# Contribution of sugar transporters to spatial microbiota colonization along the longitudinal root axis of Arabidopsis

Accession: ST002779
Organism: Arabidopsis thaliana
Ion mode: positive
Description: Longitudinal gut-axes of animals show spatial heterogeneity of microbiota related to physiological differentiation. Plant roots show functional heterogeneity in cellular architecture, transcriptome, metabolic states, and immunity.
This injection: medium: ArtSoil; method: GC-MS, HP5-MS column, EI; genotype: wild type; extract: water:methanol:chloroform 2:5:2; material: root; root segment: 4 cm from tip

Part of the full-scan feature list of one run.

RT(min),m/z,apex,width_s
11.50,221.093,6.2e4,2
11.67,148.118,5.1e5,2
11.67,174.101,2.6e5,2
11.67,133.093,5.8e4,2
12.05,230.112,9.3e4,2
12.05,84.047,7.9e4,2
12.05,149.059,3.2e4,2
12.06,246.144,6.1e5,2
12.06,73.049,2.7e5,2
12.06,128.094,1.6e5,2
12.06,156.090,1.1e5,2
12.06,348.161,5.2e4,2
12.15,96.084,1.2e5,2
12.15,61.013,6.8e4,2
12.15,138.133,5.1e4,2
12.15,110.100,3.0e4,2
12.22,174.119,3.2e4,2
12.37,221.093,5.7e4,2
12.38,355.084,2.4e5,2
12.38,73.049,1.4e5,2
12.38,401.000,5.9e4,2
12.38,281.062,5.1e4,2
12.38,245.112,3.9e4,2
12.54,73.050,1.8e5,2
12.54,231.143,5.8e4,1
12.54,116.092,5.2e4,1
12.54,188.099,3.9e4,1
12.54,132.088,3.8e4,1
12.54,141.089,3.4e4,1
12.70,217.115,3.5e4,2
12.74,156.089,4.7e4,3
12.74,173.116,3.7e4,3
12.77,268.092,3.1e4,2
12.91,73.050,3.5e5,1
12.91,217.116,2.6e5,1
12.91,204.108,2.3e5,1
12.91,333.186,8.2e4,1
12.91,189.084,7.1e4,1
12.91,191.098,4.3e4,1
12.96,221.093,3.1e4,2
13.13,186.087,6.5e5,2
13.13,155.067,6.2e5,2
13.13,217.117,6.1e5,2
13.13,73.050,5.9e5,2
13.13,128.055,5.1e5,2
13.13,147.072,4.5e5,2
13.13,319.170,2.5e5,2
13.13,171.062,2.3e5,2
13.13,146.066,2.2e5,2
13.13,101.042,2.1e5,2
13.13,129.072,1.6e5,2
13.13,205.115,1.5e5,2
13.13,103.060,1.1e5,2
13.13,307.169,1.0e5,2
13.13,189.084,9.9e4,2
13.13,77.041,8.6e4,2
13.13,127.047,8.2e4,2
13.13,204.108,8.1e4,2
13.13,102.044,7.8e4,2
13.13,117.048,7.1e4,2
13.13,89.043,7.0e4,2
13.13,332.179,6.3e4,2
13.13,130.063,6.1e4,2
13.13,149.060,6.0e4,2
13.13,154.058,5.5e4,2
13.13,74.050,5.4e4,2
13.13,118.069,5.4e4,2
13.13,116.055,4.8e4,2
13.13,76.032,4.7e4,2
13.13,91.058,4.3e4,2
13.13,277.158,4.0e4,2
13.13,191.098,4.0e4,2
13.13,243.132,3.8e4,2
13.13,100.033,3.5e4,2
13.13,133.048,3.5e4,1
13.13,74.018,3.4e4,2
13.13,206.115,3.2e4,2
13.13,153.052,3.0e4,2
13.38,171.083,4.5e4,2
13.38,243.107,3.6e4,2
13.39,292.145,4.3e4,2
13.39,333.150,4.2e4,2
13.41,299.083,3.5e4,2
13.41,357.127,3.3e4,2
13.43,156.091,8.8e5,2
13.43,155.106,2.3e5,2
13.43,75.031,2.0e5,3
13.43,245.159,1.7e5,1
13.43,203.122,9.8e4,1
13.43,347.176,6.9e4,2
13.43,229.127,5.6e4,2
13.43,139.074,5.0e4,2
13.43,131.079,4.7e4,2
13.43,128.092,4.0e4,1
13.43,116.057,3.5e4,2
13.43,173.116,3.4e4,2
13.45,74.050,1.1e5,2
13.45,217.084,2.7e6,2
13.45,73.050,1.4e6,2
13.45,147.072,7.0e5,2
